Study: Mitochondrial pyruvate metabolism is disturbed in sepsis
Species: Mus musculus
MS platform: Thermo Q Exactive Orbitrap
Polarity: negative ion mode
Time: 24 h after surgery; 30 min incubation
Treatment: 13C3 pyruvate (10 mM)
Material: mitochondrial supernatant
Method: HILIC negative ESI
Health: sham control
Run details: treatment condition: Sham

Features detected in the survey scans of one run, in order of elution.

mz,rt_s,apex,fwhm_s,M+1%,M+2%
127.076,931,1.9e6,127,-,-
130.944,932,1.1e7,2,-,-
170.119,933,2.8e6,133,-,-
185.082,933,8.7e5,218,-,-
219.050,933,5.9e5,49,-,-
182.988,933,3.9e5,82,-,-
143.035,936,7.9e6,34,-,-
99.045,937,1.7e6,33,-,-
280.158,938,9.0e5,33,-,-
144.038,939,5.1e5,31,-,-
239.079,942,3.4e5,21,-,-
122.033,942,3.4e5,54,-,-
273.181,943,4.1e5,58,-,-
269.121,944,3.7e6,33,7,-
226.072,945,2.4e6,31,-,-
121.029,949,4.2e6,31,-,-
161.009,949,3.9e5,23,-,-
121.029,953,3.9e6,40,-,-
173.009,953,3.1e6,25,6,-
115.040,956,4.3e6,41,-,-
99.082,956,8.7e5,52,-,-
101.061,961,7.8e5,71,-,-
156.103,966,6.4e6,50,-,-
254.103,966,3.5e5,7,-,-
100.934,967,7.8e6,10,-,-
157.087,968,9.2e6,6,-,-
352.156,968,2.4e6,390,-,-
128.108,971,3.2e5,45,-,-
131.071,972,1.9e6,52,-,-
141.017,973,1.1e7,3,-,-
254.103,973,3.6e5,19,-,-
100.934,974,7.5e6,5,-,-
172.098,977,7.9e6,44,9,-
271.202,981,3.7e5,86,-,-
100.934,982,8.1e6,5,-,-
141.017,984,1.1e7,9,-,-
147.030,984,1.1e6,40,-,-
181.009,984,4.4e5,364,-,-
100.934,988,7.7e6,5,-,-
300.107,989,4.6e5,36,-,-
175.061,990,8.5e6,13,-,-
270.134,990,3.0e6,58,13,-
175.061,994,8.3e6,15,8,1
100.934,994,7.8e6,10,-,-
156.103,994,6.2e6,49,-,-
288.180,994,3.4e6,102,14,-
198.113,994,1.6e6,73,-,-
151.040,994,6.2e5,150,-,-
116.921,995,3.4e6,38,-,-
369.274,995,5.1e5,33,-,-
112.085,995,4.5e5,37,-,-
239.089,996,6.0e5,44,-,-
353.160,996,3.5e5,199,-,-
368.152,996,4.0e5,383,-,-
130.944,998,1.1e7,3,-,-
111.081,998,5.6e6,42,-,-
115.040,998,5.4e6,30,-,-
191.019,998,5.0e6,30,7,-
260.105,1000,4.9e5,44,-,-
224.129,1003,3.3e6,47,13,-
141.017,1005,1.1e7,9,-,-
125.024,1005,8.8e5,65,-,-
241.105,1005,8.2e5,40,-,-
130.944,1007,1.1e7,3,1,-
159.030,1008,9.0e6,29,-,-
100.934,1008,7.9e6,14,-,-
160.106,1008,3.7e6,42,-,-
258.134,1008,1.9e6,48,-,-
147.030,1008,9.8e5,7,-,-
97.029,1008,9.8e5,40,-,-
226.072,1008,4.5e5,20,-,-
160.033,1010,6.0e5,33,-,-
130.944,1013,9.7e6,3,-,-
141.017,1014,1.1e7,9,-,-
147.030,1014,1.0e6,5,-,-
144.067,1018,5.6e6,10,-,-
129.056,1020,7.8e6,19,-,-
170.082,1020,2.8e6,8,-,-
246.980,1028,3.1e5,150,-,-
141.017,1029,1.1e7,4,-,-
100.934,1029,7.7e6,19,-,-
170.082,1029,6.6e6,15,-,-
156.103,1029,5.5e6,167,-,-
284.113,1031,8.5e5,40,14,-
147.030,1034,1.0e6,5,-,-
226.069,1034,7.2e5,38,-,-
286.238,1035,3.9e5,51,-,-
145.070,1035,4.1e5,38,-,-
129.056,1038,9.1e6,9,-,-
144.067,1038,6.1e6,33,-,-
116.072,1038,3.1e5,42,-,-
141.017,1040,1.1e7,6,-,-
130.944,1048,1.1e7,2,-,-
286.128,1048,1.2e6,52,-,-
100.934,1050,7.5e6,18,-,-
170.082,1050,7.4e6,40,9,-
145.087,1054,9.7e6,44,8,-
282.097,1055,7.2e5,38,-,-
147.030,1059,1.1e6,28,-,-
175.097,1060,6.4e6,49,9,-
